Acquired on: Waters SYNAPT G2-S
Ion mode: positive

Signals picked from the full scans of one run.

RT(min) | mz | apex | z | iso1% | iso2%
0.66 | 220.133 | 9.2e2 | - | - | -
0.68 | 227.117 | 2.3e3 | - | - | -
0.68 | 270.052 | 2.1e3 | - | - | -
0.68 | 228.101 | 2.1e3 | - | - | -
0.68 | 179.118 | 1.5e3 | - | - | -
0.68 | 215.118 | 1.3e3 | - | - | -
0.68 | 347.185 | 1.3e3 | - | - | -
0.68 | 275.166 | 1.3e3 | - | - | -
0.68 | 193.133 | 1.3e3 | - | - | -
0.68 | 365.195 | 1.0e3 | - | - | -
0.68 | 361.201 | 1.0e3 | - | - | -
0.68 | 277.215 | 9.2e2 | - | - | -
0.68 | 197.117 | 8.6e2 | - | - | -
0.68 | 218.117 | 8.5e2 | - | - | -
0.68 | 171.117 | 7.8e2 | - | - | -
0.68 | 147.091 | 7.6e2 | - | - | -
0.68 | 277.179 | 7.3e2 | - | - | -
0.68 | 191.069 | 7.2e2 | - | - | -
0.68 | 203.107 | 7.1e2 | - | - | -
0.68 | 377.195 | 6.9e2 | - | - | -
0.68 | 205.086 | 6.7e2 | - | - | -
0.68 | 294.243 | 6.4e2 | - | - | -
0.68 | 287.164 | 6.3e2 | - | - | -
0.68 | 219.102 | 6.1e2 | - | - | -
0.68 | 295.189 | 6.0e2 | - | - | -
0.69 | 142.068 | 1.1e3 | - | - | -
0.69 | 213.111 | 7.5e2 | - | - | -
0.71 | 151.086 | 1.7e3 | - | - | -
0.73 | 196.097 | 2.5e3 | - | - | -
0.73 | 165.102 | 2.5e3 | - | - | -
0.73 | 139.087 | 2.2e3 | - | - | -
0.73 | 269.172 | 1.5e3 | - | - | -
0.75 | 211.144 | 2.6e3 | - | - | -
0.75 | 136.076 | 1.5e3 | - | - | -
0.75 | 214.087 | 1.2e3 | - | - | -
0.75 | 201.163 | 1.1e3 | - | - | -
0.75 | 359.185 | 6.2e2 | - | - | -
0.75 | 111.044 | 5.7e2 | - | - | -
0.76 | 126.055 | 2.5e3 | - | - | -
0.76 | 153.090 | 2.5e3 | - | - | -
0.76 | 207.114 | 2.4e3 | - | - | -
0.76 | 206.082 | 2.4e3 | - | - | -
0.76 | 100.076 | 2.3e3 | - | - | -
0.76 | 195.114 | 2.3e3 | - | - | -
0.76 | 188.071 | 2.2e3 | - | - | -
0.76 | 180.102 | 2.1e3 | - | - | -
0.76 | 276.124 | 1.8e3 | - | - | -
0.76 | 234.123 | 1.7e3 | - | - | -
0.76 | 249.123 | 1.3e3 | - | - | -
0.76 | 138.056 | 1.2e3 | - | - | -
0.76 | 181.133 | 1.2e3 | - | - | -
0.76 | 222.113 | 7.6e2 | - | - | -
0.76 | 265.144 | 6.9e2 | - | - | -
0.76 | 234.113 | 6.4e2 | - | - | -
0.78 | 159.117 | 2.6e3 | - | - | -
0.78 | 225.148 | 2.6e3 | - | - | -
0.78 | 216.138 | 2.6e3 | - | - | -
0.78 | 235.169 | 2.5e3 | - | - | -
0.78 | 131.085 | 2.5e3 | - | - | -
0.78 | 215.142 | 2.5e3 | - | - | -
0.78 | 205.122 | 2.5e3 | - | - | -
0.78 | 176.071 | 2.5e3 | - | - | -
0.78 | 150.055 | 2.4e3 | - | - | -
0.78 | 292.156 | 2.4e3 | - | - | -
0.78 | 114.066 | 2.4e3 | - | - | -
0.78 | 203.143 | 2.4e3 | - | - | -
0.78 | 187.147 | 2.4e3 | - | - | -
0.78 | 165.127 | 2.4e3 | - | - | -
0.78 | 207.138 | 2.4e3 | - | - | -
0.78 | 165.091 | 2.4e3 | - | - | -
0.78 | 175.111 | 2.3e3 | - | - | -
0.78 | 193.122 | 2.3e3 | - | - | -
0.78 | 225.123 | 2.3e3 | - | - | -
0.78 | 233.153 | 2.3e3 | - | - | -
0.78 | 249.148 | 2.3e3 | - | - | -
0.78 | 149.071 | 2.2e3 | - | - | -
0.78 | 147.117 | 2.2e3 | - | - | -
0.78 | 236.092 | 2.1e3 | - | - | -
0.78 | 236.129 | 2.1e3 | - | - | -
0.78 | 128.062 | 2.1e3 | - | - | -
0.78 | 221.153 | 2.1e3 | - | - | -
0.78 | 182.081 | 2.1e3 | - | - | -
0.78 | 163.075 | 2.0e3 | - | - | -
0.78 | 217.158 | 2.0e3 | - | - | -
0.78 | 185.131 | 2.0e3 | - | - | -
0.78 | 201.127 | 2.0e3 | - | - | -
0.78 | 248.129 | 2.0e3 | - | - | -
0.78 | 130.065 | 1.9e3 | - | - | -
0.78 | 132.081 | 1.9e3 | - | - | -
0.78 | 125.059 | 1.9e3 | - | - | -
0.78 | 238.106 | 1.9e3 | - | - | -
0.78 | 169.098 | 1.8e3 | - | - | -
0.78 | 277.104 | 1.8e3 | - | - | -
0.78 | 247.133 | 1.8e3 | - | - | -
0.78 | 171.115 | 1.8e3 | - | - | -
0.78 | 206.118 | 1.8e3 | - | - | -
0.78 | 194.154 | 1.8e3 | - | - | -
0.78 | 126.091 | 1.8e3 | - | - | -
0.78 | 177.163 | 1.7e3 | - | - | -
0.78 | 219.112 | 1.7e3 | - | - | -
0.78 | 191.082 | 1.7e3 | - | - | -
0.78 | 294.136 | 1.7e3 | - | - | -
0.78 | 224.092 | 1.7e3 | - | - | -
0.78 | 192.139 | 1.7e3 | - | - | -
0.78 | 150.091 | 1.6e3 | - | - | -
0.78 | 280.119 | 1.6e3 | - | - | -
0.78 | 263.127 | 1.6e3 | - | - | -
0.78 | 208.133 | 1.6e3 | - | - | -
0.78 | 247.169 | 1.6e3 | - | - | -
0.78 | 194.082 | 1.5e3 | - | - | -
0.78 | 115.054 | 1.5e3 | - | - | -
0.78 | 163.040 | 1.5e3 | - | - | -
0.78 | 204.102 | 1.5e3 | - | - | -
0.78 | 308.150 | 1.5e3 | - | - | -
0.78 | 329.174 | 1.5e3 | - | - | -
0.78 | 193.097 | 1.5e3 | - | - | -
0.78 | 194.117 | 1.5e3 | - | - | -
0.78 | 141.069 | 1.5e3 | - | - | -
0.78 | 209.117 | 1.5e3 | - | - | -
0.78 | 143.085 | 1.5e3 | - | - | -
0.78 | 199.146 | 1.4e3 | - | - | -
0.78 | 213.160 | 1.4e3 | - | - | -
0.78 | 248.093 | 1.4e3 | - | - | -
0.78 | 280.156 | 1.4e3 | - | - | -
0.78 | 250.109 | 1.4e3 | - | - | -
0.78 | 275.127 | 1.4e3 | - | - | -
0.78 | 138.091 | 1.4e3 | - | - | -
0.78 | 153.102 | 1.4e3 | - | - | -
0.78 | 219.174 | 1.4e3 | - | - | -
0.78 | 226.108 | 1.3e3 | - | - | -
0.78 | 261.149 | 1.3e3 | - | - | -
0.78 | 167.070 | 1.3e3 | - | - | -
0.78 | 117.070 | 1.3e3 | - | - | -
0.78 | 149.132 | 1.3e3 | - | - | -
0.78 | 221.117 | 1.2e3 | - | - | -
0.78 | 231.112 | 1.2e3 | - | - | -
0.78 | 109.065 | 1.1e3 | - | - | -
0.78 | 210.112 | 1.1e3 | - | - | -
0.78 | 306.134 | 1.1e3 | - | - | -
0.78 | 177.091 | 1.1e3 | - | - | -
0.78 | 252.122 | 1.1e3 | - | - | -
0.78 | 159.081 | 1.1e3 | - | - | -
0.78 | 289.180 | 1.1e3 | - | - | -
0.78 | 307.164 | 1.1e3 | - | - | -
0.80 | 135.117 | 2.1e3 | - | - | -
0.80 | 251.150 | 2.1e3 | - | - | -
0.80 | 226.144 | 1.9e3 | - | - | -
0.80 | 200.128 | 1.8e3 | - | - | -
0.80 | 254.174 | 1.8e3 | - | - | -
0.80 | 193.086 | 1.6e3 | - | - | -
0.80 | 265.179 | 1.6e3 | - | - | -
0.80 | 222.149 | 1.5e3 | - | - | -
0.80 | 161.096 | 1.5e3 | - | - | -
0.80 | 233.118 | 1.4e3 | - | - | -
0.80 | 253.119 | 1.4e3 | - | - | -
0.80 | 236.127 | 1.3e3 | - | - | -
0.80 | 232.097 | 1.3e3 | - | - | -
0.80 | 293.140 | 1.3e3 | - | - | -
0.80 | 212.128 | 1.0e3 | - | - | -
0.80 | 109.076 | 7.4e2 | - | - | -
0.80 | 147.044 | 7.1e2 | - | - | -
0.81 | 263.164 | 2.4e3 | - | - | -
0.81 | 281.175 | 2.4e3 | - | - | -
0.81 | 344.242 | 2.2e3 | - | - | -
0.81 | 295.165 | 2.2e3 | - | - | -
0.81 | 238.144 | 1.9e3 | - | - | -
0.81 | 267.170 | 1.6e3 | - | - | -
0.81 | 120.081 | 1.5e3 | - | - | -
0.81 | 198.112 | 1.2e3 | - | - | -
0.81 | 262.108 | 9.9e2 | - | - | -
0.81 | 128.070 | 8.9e2 | - | - | -
0.81 | 210.149 | 8.1e2 | - | - | -
0.84 | 345.187 | 2.4e3 | - | - | -
0.84 | 342.228 | 2.1e3 | - | - | -
0.84 | 315.228 | 2.1e3 | - | - | -
0.84 | 279.158 | 1.8e3 | - | - | -
0.84 | 192.102 | 1.5e3 | - | - | -
0.84 | 195.138 | 1.1e3 | - | - | -
0.84 | 251.127 | 1.1e3 | - | - | -
0.84 | 141.102 | 7.7e2 | - | - | -
0.84 | 229.156 | 6.4e2 | - | - | -
0.84 | 158.082 | 5.8e2 | - | - | -
0.86 | 240.159 | 2.2e3 | - | - | -
0.86 | 208.097 | 2.1e3 | - | - | -
0.86 | 228.160 | 1.6e3 | - | - | -
0.86 | 303.099 | 1.3e3 | - | - | -
0.86 | 114.091 | 1.0e3 | - | - | -
0.86 | 253.143 | 1.0e3 | - | - | -
0.86 | 287.090 | 8.9e2 | - | - | -
0.86 | 180.067 | 6.9e2 | - | - | -
0.86 | 143.034 | 5.4e2 | - | - | -
0.86 | 213.069 | 5.3e2 | - | - | -
0.88 | 251.139 | 2.3e3 | - | - | -
0.88 | 167.106 | 2.3e3 | - | - | -
0.88 | 213.124 | 1.9e3 | - | - | -
0.88 | 396.238 | 1.7e3 | - | - | -
0.88 | 176.107 | 1.3e3 | - | - | -
0.88 | 324.191 | 9.6e2 | - | - | -
0.88 | 186.112 | 8.1e2 | - | - | -
0.88 | 299.055 | 6.8e2 | - | - | -
0.88 | 416.300 | 6.6e2 | - | - | -
0.89 | 303.132 | 2.6e3 | - | - | -
0.89 | 271.096 | 1.6e3 | - | - | -
0.89 | 212.123 | 1.5e3 | - | - | -
0.89 | 168.101 | 1.4e3 | - | - | -
0.89 | 328.211 | 1.2e3 | - | - | -
0.89 | 397.146 | 1.1e3 | - | - | -
0.89 | 231.043 | 1.0e3 | - | - | -
0.89 | 263.139 | 8.7e2 | - | - | -
0.89 | 182.115 | 5.5e2 | - | - | -
0.89 | 274.128 | 4.8e2 | - | - | -
0.91 | 181.122 | 2.4e3 | - | - | -
0.91 | 447.126 | 7.7e2 | - | - | -
0.91 | 148.112 | 7.4e2 | - | - | -
0.91 | 343.222 | 6.2e2 | - | - | -
0.91 | 286.110 | 5.7e2 | - | - | -
0.93 | 253.155 | 2.4e3 | - | - | -
0.93 | 261.125 | 5.1e2 | - | - | -
0.93 | 172.097 | 4.9e2 | - | - | -
0.95 | 244.028 | 8.0e2 | - | - | -
0.95 | 279.094 | 7.3e2 | - | - | -
0.95 | 309.180 | 6.2e2 | - | - | -
0.96 | 169.122 | 5.7e2 | - | - | -
0.98 | 282.121 | 8.9e2 | - | - | -
1.00 | 281.052 | 8.4e2 | - | - | -
1.01 | 611.183 | 2.1e3 | - | - | -
1.01 | 835.239 | 1.5e3 | 1 | 47 | -
1.01 | 687.199 | 1.3e3 | - | - | -
1.01 | 163.087 | 1.2e3 | - | - | -
1.01 | 135.055 | 7.1e2 | - | - | -
1.03 | 142.086 | 2.6e3 | 1 | 17 | -
1.03 | 792.589 | 1.3e3 | 1 | 47 | -
1.03 | 536.163 | 1.2e3 | - | - | -
1.03 | 185.093 | 1.1e3 | - | - | -
1.03 | 156.066 | 8.9e2 | - | - | -
1.03 | 175.087 | 7.4e2 | - | - | -
1.03 | 151.086 | 7.3e2 | - | - | -
1.05 | 612.181 | 1.7e3 | 1 | 53 | -
1.05 | 761.215 | 1.4e3 | - | - | -
1.05 | 355.070 | 8.4e2 | - | - | -
1.05 | 208.170 | 7.2e2 | - | - | -
1.07 | 251.063 | 6.0e2 | - | - | -
1.07 | 194.103 | 5.0e2 | - | - | -
1.08 | 325.952 | 9.5e2 | - | - | -
1.08 | 182.100 | 6.7e2 | - | - | -
1.08 | 231.081 | 6.1e2 | - | - | -
1.08 | 225.007 | 5.3e2 | - | - | -
1.11 | 309.145 | 2.0e3 | - | - | -
1.11 | 179.081 | 1.4e3 | - | - | -
1.11 | 125.047 | 1.0e3 | - | - | -
1.11 | 212.092 | 1.0e3 | - | - | -
1.11 | 113.071 | 9.1e2 | - | - | -
1.11 | 209.092 | 8.5e2 | - | - | -
1.11 | 537.164 | 7.5e2 | - | - | -
1.11 | 304.136 | 6.7e2 | - | - | -
1.11 | 388.393 | 6.6e2 | - | - | -
1.11 | 251.103 | 6.6e2 | - | - | -
1.11 | 230.248 | 6.1e2 | - | - | -
1.11 | 321.132 | 5.7e2 | - | - | -
1.11 | 353.119 | 5.5e2 | - | - | -
1.13 | 136.087 | 1.7e3 | - | - | -
1.13 | 449.101 | 1.4e3 | - | - | -
1.13 | 197.092 | 1.2e3 | - | - | -
1.13 | 254.102 | 1.0e3 | - | - | -
1.13 | 311.125 | 9.9e2 | - | - | -
1.13 | 296.126 | 9.0e2 | - | - | -
1.13 | 300.917 | 8.6e2 | - | - | -
1.13 | 341.927 | 8.5e2 | - | - | -
1.13 | 396.085 | 7.5e2 | - | - | -
1.13 | 142.097 | 7.3e2 | - | - | -
1.13 | 515.093 | 7.1e2 | - | - | -
1.13 | 281.151 | 7.1e2 | - | - | -
1.13 | 210.112 | 6.5e2 | - | - | -
1.13 | 241.119 | 6.5e2 | - | - | -
1.13 | 218.078 | 6.4e2 | - | - | -
1.13 | 284.943 | 6.2e2 | - | - | -
1.13 | 140.101 | 5.9e2 | - | - | -
1.13 | 326.103 | 5.8e2 | - | - | -
1.13 | 340.949 | 5.5e2 | - | - | -
1.13 | 277.119 | 5.1e2 | - | - | -
1.13 | 137.070 | 5.0e2 | - | - | -
1.15 | 403.135 | 2.2e3 | - | - | -
1.15 | 387.161 | 1.9e3 | - | - | -
1.15 | 280.094 | 1.8e3 | - | - | -
1.15 | 346.081 | 1.8e3 | - | - | -
1.15 | 230.079 | 1.8e3 | - | - | -
1.15 | 223.107 | 1.8e3 | - | - | -
1.15 | 250.045 | 1.7e3 | - | - | -
1.15 | 413.120 | 1.6e3 | - | - | -
1.15 | 329.156 | 1.6e3 | - | - | -
1.15 | 267.077 | 1.5e3 | - | - | -
1.15 | 112.087 | 1.5e3 | - | - | -
1.15 | 349.136 | 1.5e3 | - | - | -
1.15 | 493.074 | 1.4e3 | - | - | -
1.15 | 319.106 | 1.3e3 | - | - | -
1.15 | 280.151 | 1.3e3 | - | - | -
1.15 | 180.087 | 1.1e3 | - | - | -
1.15 | 250.093 | 1.1e3 | - | - | -
1.15 | 313.131 | 1.0e3 | - | - | -
1.15 | 146.071 | 1.0e3 | - | - | -
1.15 | 397.088 | 9.7e2 | - | - | -
1.15 | 323.109 | 9.3e2 | - | - | -
1.15 | 389.155 | 9.1e2 | - | - | -
1.15 | 336.104 | 8.9e2 | - | - | -
1.15 | 342.077 | 8.5e2 | - | - | -
1.15 | 220.108 | 8.2e2 | - | - | -
1.15 | 314.134 | 8.2e2 | - | - | -
1.15 | 251.162 | 8.1e2 | - | - | -
1.15 | 286.089 | 6.6e2 | - | - | -
1.15 | 193.071 | 6.5e2 | - | - | -
1.15 | 371.167 | 6.1e2 | - | - | -
1.15 | 461.105 | 6.0e2 | - | - | -
1.15 | 423.140 | 6.0e2 | - | - | -
1.15 | 423.197 | 5.8e2 | - | - | -
1.15 | 381.152 | 5.1e2 | - | - | -
1.15 | 268.117 | 5.1e2 | - | - | -
1.16 | 509.047 | 2.2e3 | - | - | -
1.16 | 172.040 | 1.6e3 | - | - | -
1.16 | 345.130 | 1.4e3 | - | - | -
1.16 | 339.084 | 1.1e3 | - | - | -
1.16 | 149.071 | 8.9e2 | - | - | -
1.16 | 343.152 | 8.0e2 | - | - | -
1.16 | 413.212 | 7.7e2 | - | - | -
1.16 | 439.172 | 7.4e2 | - | - | -
1.16 | 381.113 | 6.6e2 | - | - | -
1.16 | 403.066 | 6.4e2 | - | - | -
1.16 | 471.081 | 6.2e2 | - | - | -
1.16 | 155.118 | 5.5e2 | - | - | -
1.16 | 185.080 | 5.4e2 | - | - | -
1.16 | 317.097 | 5.3e2 | - | - | -
1.18 | 385.089 | 1.8e3 | - | - | -
1.18 | 319.104 | 1.7e3 | - | - | -
1.18 | 369.115 | 1.7e3 | - | - | -
1.18 | 330.107 | 1.5e3 | 1 | 34 | -
1.18 | 309.178 | 1.4e3 | - | - | -
1.18 | 240.121 | 1.3e3 | - | - | -
1.18 | 126.066 | 9.2e2 | - | - | -
1.18 | 255.134 | 8.9e2 | - | - | -
1.18 | 272.091 | 8.5e2 | - | - | -
1.18 | 387.092 | 8.2e2 | - | - | -
1.18 | 284.092 | 7.3e2 | - | - | -
1.18 | 322.105 | 7.0e2 | - | - | -
1.18 | 380.094 | 6.6e2 | - | - | -
1.18 | 357.113 | 6.4e2 | - | - | -
1.18 | 429.152 | 6.4e2 | - | - | -
1.18 | 441.148 | 5.9e2 | - | - | -
1.18 | 357.082 | 5.4e2 | - | - | -
1.18 | 200.091 | 5.2e2 | - | - | -
1.18 | 308.033 | 4.9e2 | - | - | -
1.20 | 294.110 | 2.6e3 | - | - | -
1.20 | 160.097 | 2.6e3 | 1 | 18 | -
1.20 | 182.080 | 2.4e3 | - | - | -
1.20 | 365.110 | 2.3e3 | 1 | 23 | 24
1.20 | 375.256 | 2.2e3 | 1 | 22 | -
1.20 | 170.081 | 1.7e3 | - | - | -
1.20 | 265.079 | 1.6e3 | - | - | -
1.20 | 253.062 | 1.3e3 | - | - | -
1.20 | 252.083 | 1.2e3 | - | - | -
1.20 | 127.050 | 1.2e3 | - | - | -
1.20 | 326.197 | 1.1e3 | - | - | -
1.20 | 325.150 | 1.1e3 | - | - | -
1.20 | 525.021 | 1.1e3 | - | - | -
1.20 | 267.137 | 1.1e3 | - | - | -
1.20 | 411.196 | 9.9e2 | - | - | -
1.20 | 399.104 | 9.8e2 | - | - | -
1.20 | 366.058 | 8.9e2 | - | - | -
1.20 | 260.126 | 8.5e2 | - | - | -
1.20 | 369.093 | 7.4e2 | - | - | -
1.20 | 268.034 | 7.2e2 | - | - | -
1.20 | 205.098 | 7.1e2 | - | - | -
1.20 | 234.050 | 6.4e2 | - | - | -
1.20 | 337.140 | 5.8e2 | - | - | -
1.20 | 341.138 | 5.6e2 | - | - | -
1.20 | 221.092 | 5.4e2 | - | - | -
1.20 | 404.137 | 5.4e2 | - | - | -
1.21 | 327.141 | 2.3e3 | - | - | -
1.21 | 371.073 | 2.1e3 | 1 | 21 | -
1.21 | 427.171 | 1.9e3 | - | - | -
1.21 | 196.096 | 1.7e3 | - | - | -
1.21 | 373.125 | 1.3e3 | - | - | -
1.21 | 429.187 | 1.3e3 | - | - | -
1.21 | 331.126 | 1.2e3 | - | - | -
1.21 | 286.051 | 1.2e3 | - | - | -
1.21 | 279.138 | 1.1e3 | - | - | -
1.21 | 341.063 | 1.1e3 | - | - | -
1.21 | 164.071 | 9.5e2 | - | - | -
1.21 | 487.056 | 8.2e2 | - | - | -
1.21 | 396.069 | 7.5e2 | - | - | -
1.21 | 289.033 | 7.5e2 | - | - | -
1.21 | 573.135 | 7.3e2 | - | - | -
1.21 | 381.071 | 7.3e2 | - | - | -
1.21 | 397.125 | 7.3e2 | - | - | -
1.21 | 486.116 | 7.1e2 | - | - | -
1.21 | 307.092 | 6.8e2 | - | - | -
1.21 | 375.098 | 6.2e2 | - | - | -
1.21 | 324.006 | 5.9e2 | - | - | -
1.21 | 401.154 | 5.6e2 | - | - | -
1.21 | 402.099 | 4.9e2 | - | - | -
1.23 | 345.167 | 2.1e3 | - | - | -
1.23 | 355.099 | 1.9e3 | - | - | -
